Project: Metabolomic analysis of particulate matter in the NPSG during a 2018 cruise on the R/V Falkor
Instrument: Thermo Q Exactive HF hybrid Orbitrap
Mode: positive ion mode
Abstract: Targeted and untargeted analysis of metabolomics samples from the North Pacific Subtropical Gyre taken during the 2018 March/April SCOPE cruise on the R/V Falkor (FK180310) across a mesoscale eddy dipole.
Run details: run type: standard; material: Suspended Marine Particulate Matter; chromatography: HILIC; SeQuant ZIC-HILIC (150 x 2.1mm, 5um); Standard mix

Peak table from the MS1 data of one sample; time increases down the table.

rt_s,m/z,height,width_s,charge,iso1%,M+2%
789,161.096,4.3e4,50,-,-,-
789,138.066,3.8e4,33,-,-,-
789,63.058,3.2e4,11,-,-,-
790,149.060,5.2e4,129,-,-,-
790,198.996,3.2e4,31,-,-,-
792,128.071,5.1e4,51,-,-,-
792,112.087,3.8e4,5,-,-,-
792,119.069,3.5e4,23,-,-,-
793,117.091,3.5e4,49,-,-,-
793,131.070,3.0e4,6,-,-,-
794,109.029,8.0e4,17,-,-,-
796,180.102,3.5e4,7,-,-,-
797,313.143,4.7e4,80,-,-,-
797,269.138,4.1e4,29,-,-,-
797,237.149,3.8e4,23,-,-,-
797,114.103,3.6e4,14,-,-,-
797,267.159,3.3e4,20,-,-,-
797,278.212,3.3e4,20,-,-,-
797,254.999,3.9e4,35,-,-,-
798,127.098,3.9e4,22,-,-,-
798,368.958,3.5e4,14,-,-,-
798,364.233,3.5e4,12,-,-,-
798,248.032,3.3e4,14,-,-,-
799,275.028,3.9e4,25,-,-,-
799,244.155,3.5e4,26,-,-,-
800,354.126,7.5e4,13,-,-,-
800,74.531,4.4e4,32,-,-,-
800,269.035,3.3e4,10,-,-,-
800,120.973,3.3e4,9,-,-,-
801,234.001,5.7e4,37,-,-,-
801,292.133,5.6e4,13,-,-,-
801,171.005,5.3e4,28,-,-,-
801,324.202,5.1e4,133,-,-,-
802,416.979,5.9e4,112,-,-,-
802,211.097,3.6e4,57,-,-,-
802,285.170,3.5e4,12,-,-,-
802,100.040,3.4e4,25,-,-,-
802,256.263,3.1e4,17,-,-,-
803,312.017,5.0e4,52,-,-,-
803,603.894,3.8e4,27,-,-,-
803,135.117,3.8e4,32,-,-,-
803,712.879,3.8e4,11,-,-,-
803,501.949,3.4e4,20,-,-,-
804,503.912,7.0e4,62,-,-,-
804,117.091,4.0e4,11,-,-,-
804,85.065,3.6e4,7,-,-,-
804,285.030,3.4e4,5,-,-,-
804,399.970,3.3e4,7,-,-,-
804,139.087,3.1e4,19,-,-,-
805,163.098,4.2e4,31,-,-,-
805,102.128,3.4e4,10,-,-,-
805,108.081,3.2e4,15,-,-,-
805,163.112,3.0e4,9,-,-,-
806,350.217,3.7e4,11,-,-,-
806,283.154,3.2e4,24,-,-,-
807,140.082,5.2e4,17,-,-,-
807,99.532,4.0e4,8,-,-,-
807,354.940,3.5e4,11,-,-,-
807,118.986,3.0e4,8,-,-,-
807,97.001,4.3e4,42,-,-,-
807,84.019,3.3e4,8,-,-,-
807,331.962,3.3e4,11,-,-,-
808,184.057,5.2e4,60,-,-,-
808,628.908,3.2e4,15,-,-,-
809,274.274,4.2e4,8,-,-,-
809,96.056,4.2e4,10,-,-,-
809,180.102,3.5e4,9,-,-,-
809,93.041,3.2e4,21,-,-,-
811,192.138,3.4e4,9,-,-,-
811,249.185,3.3e4,16,-,-,-
811,101.108,3.3e4,25,-,-,-
811,126.103,3.3e4,14,-,-,-
812,225.038,5.8e4,65,-,-,-
812,167.061,4.1e4,15,-,-,-
812,364.233,3.8e4,9,-,-,-
812,222.149,3.5e4,6,-,-,-
812,133.101,3.2e4,43,-,-,-
813,121.065,3.5e4,21,-,-,-
813,122.940,3.2e4,12,-,-,-
814,136.087,4.7e4,225,-,-,-
814,151.075,3.7e4,45,-,-,-
814,163.133,3.4e4,25,-,-,-
815,115.059,4.8e4,28,-,-,-
815,250.129,3.9e4,81,-,-,-
815,166.082,3.7e4,13,-,-,-
815,228.232,3.4e4,22,-,-,-
815,60.058,3.3e4,7,-,-,-
815,185.033,3.2e4,9,-,-,-
815,131.081,3.2e4,17,-,-,-
815,177.026,3.0e4,11,-,-,-
816,267.977,4.9e4,114,-,-,-
816,255.123,4.5e4,31,-,-,-
816,149.082,4.1e4,60,-,-,-
816,96.081,3.7e4,52,-,-,-
816,331.036,3.5e4,9,-,-,-
816,88.051,3.5e4,24,-,-,-
816,177.127,3.3e4,39,-,-,-
816,277.199,3.3e4,12,-,-,-
816,115.123,3.1e4,23,-,-,-
816,143.070,3.0e4,12,-,-,-
816,127.098,5.0e4,28,-,-,-
816,172.133,3.9e4,75,-,-,-
816,258.134,3.8e4,9,-,-,-
816,170.089,3.2e4,50,-,-,-
817,102.536,3.1e4,8,-,-,-
819,118.986,3.1e4,8,-,-,-
820,140.082,5.3e4,9,-,-,-
820,112.087,4.6e4,21,-,-,-
820,271.974,3.4e4,14,-,-,-
820,626.910,3.4e4,24,-,-,-
820,153.075,3.2e4,22,-,-,-
820,85.051,3.2e4,5,-,-,-
821,108.056,3.5e4,10,-,-,-
821,117.102,3.1e4,6,-,-,-
821,138.103,3.1e4,8,-,-,-
822,83.018,9.5e4,43,-,-,-
822,99.532,3.5e4,20,-,-,-
822,198.040,3.2e4,9,-,-,-
822,84.045,3.2e4,26,-,-,-
823,399.970,4.0e4,7,-,-,-
823,80.980,3.7e4,33,-,-,-
823,173.081,3.1e4,15,-,-,-
823,97.001,3.1e4,23,-,-,-
824,241.004,5.0e4,82,-,-,-
824,135.081,4.9e4,148,-,-,-
824,227.024,4.1e4,120,-,-,-
824,227.303,4.0e4,36,-,-,-
824,192.954,4.0e4,56,-,-,-
824,152.107,3.8e4,19,-,-,-
825,183.036,7.9e4,36,-,-,-
825,143.003,4.6e4,191,-,-,-
825,112.087,4.2e4,7,-,-,-
825,280.999,4.1e4,23,-,-,-
825,167.093,3.7e4,17,-,-,-
825,156.102,3.4e4,8,-,-,-
825,136.105,3.2e4,6,-,-,-
826,150.091,3.6e4,6,-,-,-
826,168.102,3.5e4,8,-,-,-
826,288.181,4.8e4,221,-,-,-
826,496.918,4.7e4,359,-,-,-
826,396.037,4.6e4,65,-,-,-
826,169.134,4.2e4,28,-,-,-
826,161.013,3.9e4,34,-,-,-
826,119.069,3.8e4,31,-,-,-
826,279.159,3.4e4,11,-,-,-
826,277.199,3.3e4,5,-,-,-
826,135.066,3.1e4,13,-,-,-
826,72.045,3.0e4,8,-,-,-
827,261.037,4.2e4,15,-,-,-
827,74.072,3.8e4,42,-,-,-
827,187.144,3.8e4,13,-,-,-
827,191.957,3.5e4,53,-,-,-
827,102.029,3.0e4,24,-,-,-
827,199.993,3.0e4,6,-,-,-
828,272.010,3.2e4,7,-,-,-
829,117.103,3.0e4,15,-,-,-
830,410.971,3.9e4,14,-,-,-
830,108.081,3.2e4,17,-,-,-
831,324.033,6.3e4,26,-,-,-
831,127.039,5.8e4,24,-,-,-
831,278.064,4.2e4,14,-,-,-
831,108.056,3.2e4,4,-,-,-
832,83.018,1.1e5,126,-,-,-
832,218.139,4.2e4,63,-,-,-
832,161.096,4.1e4,24,-,-,-
832,350.217,3.5e4,7,-,-,-
833,80.980,4.4e4,16,-,-,-
833,74.531,4.2e4,14,-,-,-
833,93.041,3.5e4,23,-,-,-
833,237.149,3.5e4,23,-,-,-
834,112.087,4.4e4,14,-,-,-
834,126.103,3.8e4,21,-,-,-
834,131.070,3.7e4,52,-,-,-
834,488.041,3.3e4,6,-,-,-
834,223.133,3.2e4,23,-,-,-
834,153.077,3.0e4,9,-,-,-
834,183.138,3.0e4,31,-,-,-
835,177.055,4.7e4,59,-,-,-
835,88.051,3.3e4,9,-,-,-
835,83.039,6.2e4,73,-,-,-
835,138.066,3.6e4,15,-,-,-
835,203.036,3.3e4,9,-,-,-
836,199.993,3.6e4,7,-,-,-
837,244.155,4.1e4,23,-,-,-
837,543.941,3.5e4,29,-,-,-
837,712.878,3.2e4,8,-,-,-
838,271.154,4.6e4,33,-,-,-
838,60.058,3.2e4,5,-,-,-
838,139.087,3.2e4,6,-,-,-
838,180.102,3.1e4,11,-,-,-
839,173.081,3.1e4,13,-,-,-
840,118.986,3.9e4,6,-,-,-
840,253.965,3.3e4,8,-,-,-
841,649.882,3.9e4,8,-,-,-
844,145.028,3.7e4,10,-,-,-
844,161.013,3.6e4,24,-,-,-
844,241.107,3.3e4,6,-,-,-
844,120.973,3.3e4,19,-,-,-
845,312.016,4.1e4,40,-,-,-
845,135.117,4.0e4,43,-,-,-
845,170.089,3.7e4,32,-,-,-
845,145.934,3.5e4,48,-,-,-
845,284.004,6.1e4,24,-,-,-
845,180.102,3.5e4,22,-,-,-
845,151.148,3.5e4,9,-,-,-
845,272.009,3.3e4,10,-,-,-
845,153.077,3.3e4,8,-,-,-
845,60.058,3.1e4,5,-,-,-
846,127.112,3.5e4,7,-,-,-
846,123.112,3.4e4,9,-,-,-
846,169.134,3.2e4,5,-,-,-
846,290.269,3.0e4,7,-,-,-
847,302.196,3.9e4,9,-,-,-
847,126.103,3.4e4,9,-,-,-
847,136.105,3.0e4,11,-,-,-
848,301.165,4.2e4,38,-,-,-
848,199.993,3.9e4,5,-,-,-
848,90.056,3.7e4,10,-,-,-
848,455.962,3.5e4,25,-,-,-
848,102.536,3.3e4,6,-,-,-
848,163.133,3.3e4,17,-,-,-
848,145.979,3.1e4,5,-,-,-
848,177.026,3.0e4,31,-,-,-
849,280.999,4.6e4,23,-,-,-
849,102.128,3.2e4,14,-,-,-
850,151.123,3.9e4,122,-,-,-
851,204.995,4.7e4,35,-,-,-
851,269.035,4.1e4,44,-,-,-
851,413.987,3.6e4,7,-,-,-
851,626.910,3.4e4,10,-,-,-
852,202.180,4.5e4,9,-,-,-
852,128.071,3.5e4,33,-,-,-
852,139.087,3.2e4,16,-,-,-
852,260.001,3.0e4,7,-,-,-
853,242.977,5.1e4,27,-,-,-
853,425.044,4.8e4,88,-,-,-
854,192.138,4.4e4,62,-,-,-
854,112.087,4.2e4,27,-,-,-
854,183.032,8.9e4,67,-,-,-
854,221.008,6.9e4,31,-,-,-
854,274.274,4.8e4,44,-,-,-
854,153.077,4.7e4,22,-,-,-
854,348.967,4.7e4,27,-,-,-
854,246.021,4.6e4,29,-,-,-
854,187.144,3.3e4,33,-,-,-
854,228.123,3.2e4,17,-,-,-
854,168.102,3.1e4,12,-,-,-
854,364.233,3.1e4,21,-,-,-
855,127.076,7.6e4,6,-,-,-
855,199.181,4.4e4,19,-,-,-
855,255.123,4.3e4,27,-,-,-
855,96.056,3.2e4,14,-,-,-
855,74.072,3.0e4,14,-,-,-
856,278.212,4.5e4,12,-,-,-
856,167.093,4.1e4,30,-,-,-
856,331.962,3.2e4,7,-,-,-
856,152.107,3.1e4,12,-,-,-
858,75.100,4.4e4,146,-,-,-
859,237.911,4.8e4,142,-,-,-
859,224.979,4.1e4,23,-,-,-
859,99.532,3.3e4,12,-,-,-
859,127.098,3.2e4,13,-,-,-
859,172.097,3.1e4,10,-,-,-
860,211.097,4.0e4,14,-,-,-
860,84.045,3.7e4,14,-,-,-
860,289.000,3.1e4,26,-,-,-
862,151.098,4.1e4,90,-,-,-
862,93.041,3.4e4,17,-,-,-
863,227.305,4.2e4,10,-,-,-
863,126.103,4.1e4,32,-,-,-
864,140.082,6.7e4,42,-,-,-
864,647.884,4.0e4,36,-,-,-
864,153.127,3.8e4,16,-,-,-
864,376.233,3.6e4,58,-,-,-
864,191.957,3.2e4,16,-,-,-
865,167.062,4.3e4,36,-,-,-
865,272.009,4.3e4,11,-,-,-
865,136.112,4.2e4,124,-,-,-
865,488.040,3.8e4,29,-,-,-
865,410.971,3.5e4,28,-,-,-
865,166.042,3.2e4,6,-,-,-
865,249.185,3.1e4,8,-,-,-
865,229.016,3.0e4,8,-,-,-
866,80.980,4.6e4,34,-,-,-
866,222.149,3.6e4,25,-,-,-
866,232.119,3.0e4,5,-,-,-
867,96.081,3.7e4,33,-,-,-
867,399.970,3.5e4,14,-,-,-
868,163.133,3.3e4,5,-,-,-
869,271.154,4.9e4,53,-,-,-
869,167.154,4.9e4,207,-,-,-
869,254.999,4.2e4,47,-,-,-
869,241.004,4.0e4,58,-,-,-
870,74.531,5.8e4,52,-,-,-
870,269.035,4.6e4,149,-,-,-
871,112.087,4.9e4,13,-,-,-
871,267.977,4.4e4,39,-,-,-
871,137.984,4.1e4,48,-,-,-
871,178.123,3.1e4,16,-,-,-
872,149.096,4.5e4,157,-,-,-
872,156.102,4.3e4,23,-,-,-
872,455.962,4.2e4,32,-,-,-
872,126.078,4.0e4,29,-,-,-
872,289.000,3.7e4,7,-,-,-
872,161.096,3.5e4,37,-,-,-
872,350.217,3.4e4,17,-,-,-
872,60.058,3.3e4,14,-,-,-
872,283.154,3.2e4,34,-,-,-
872,332.207,3.1e4,10,-,-,-
873,119.086,5.4e4,254,-,-,-
873,115.059,4.7e4,51,-,-,-
873,115.123,3.8e4,14,-,-,-
873,102.128,3.3e4,14,-,-,-
873,255.123,3.2e4,12,-,-,-
873,145.028,3.0e4,8,-,-,-
873,177.055,4.0e4,52,-,-,-
873,177.127,3.8e4,22,-,-,-
873,237.149,3.6e4,59,-,-,-
874,267.159,3.9e4,50,-,-,-
874,74.033,3.6e4,33,-,-,-
874,202.180,3.6e4,47,-,-,-
874,170.089,3.2e4,10,-,-,-
875,145.935,4.3e4,24,-,-,-
875,543.942,3.4e4,13,-,-,-
875,172.097,3.0e4,24,-,-,-
876,112.087,5.4e4,7,-,-,-
877,229.016,3.6e4,21,-,-,-
877,97.001,3.3e4,11,-,-,-
878,235.056,6.3e4,16,-,-,-
878,169.122,5.3e4,167,-,-,-
878,648.885,4.3e4,9,-,-,-
878,161.013,3.7e4,19,-,-,-
878,273.012,3.6e4,12,-,-,-
878,224.988,3.2e4,5,-,-,-
879,310.988,4.7e4,52,-,-,-
881,131.070,4.2e4,41,-,-,-
881,120.973,3.6e4,29,-,-,-
882,244.155,4.3e4,36,-,-,-
882,174.113,3.6e4,21,-,-,-
882,285.975,3.5e4,46,-,-,-
882,290.269,3.2e4,20,-,-,-
882,151.148,3.0e4,26,-,-,-
883,376.233,3.8e4,30,-,-,-
883,139.087,3.6e4,23,-,-,-
883,135.066,3.4e4,5,-,-,-
883,255.159,5.2e4,80,-,-,-
883,253.144,5.0e4,193,-,-,-
883,277.199,4.7e4,14,-,-,-
883,223.133,3.1e4,20,-,-,-
884,279.046,4.5e4,20,-,-,-
884,410.971,4.3e4,26,-,-,-
884,232.119,3.3e4,15,-,-,-
885,112.087,3.8e4,8,-,-,-
885,192.954,3.5e4,13,-,-,-
886,396.037,4.3e4,22,-,-,-
886,211.097,4.0e4,31,-,-,-
886,280.999,3.5e4,22,-,-,-
886,228.232,3.0e4,17,-,-,-
887,169.050,4.9e4,202,-,-,-
887,127.112,3.4e4,15,-,-,-
887,267.159,3.2e4,15,-,-,-
887,114.055,3.1e4,15,-,-,-
888,111.067,4.6e4,57,-,-,-
888,151.075,4.1e4,83,-,-,-
888,112.087,4.0e4,5,-,-,-
888,350.217,3.5e4,30,-,-,-
888,180.102,3.4e4,14,-,-,-
888,173.081,3.4e4,13,-,-,-
888,137.082,3.2e4,10,-,-,-
888,115.095,3.1e4,15,-,-,-
889,169.134,3.7e4,52,-,-,-
889,135.117,3.3e4,29,-,-,-
890,167.093,3.2e4,24,-,-,-
890,102.536,3.0e4,17,-,-,-
891,119.069,4.0e4,11,-,-,-
891,187.144,3.6e4,16,-,-,-
892,102.029,3.2e4,21,-,-,-
892,133.101,3.1e4,9,-,-,-
892,255.123,3.8e4,18,-,-,-
892,306.155,3.3e4,9,-,-,-
892,232.119,3.0e4,13,-,-,-
893,186.113,4.8e4,156,-,-,-
893,144.031,4.3e4,76,-,-,-
893,364.233,3.6e4,19,-,-,-
893,178.023,3.6e4,41,-,-,-
894,257.139,4.3e4,150,-,-,-
895,230.139,4.2e4,181,-,-,-
895,228.123,3.4e4,19,-,-,-
896,241.004,5.9e4,10,-,-,-
896,225.038,5.5e4,76,-,-,-
896,178.123,3.4e4,11,-,-,-
896,289.000,3.4e4,24,-,-,-
896,222.149,3.2e4,24,-,-,-
897,253.016,7.0e4,23,-,-,-
897,140.082,6.6e4,47,-,-,-
897,309.992,4.6e4,85,-,-,-
897,112.087,3.7e4,6,-,-,-
897,177.026,3.3e4,13,-,-,-
898,183.032,8.1e4,18,-,-,-
898,149.082,4.8e4,92,-,-,-
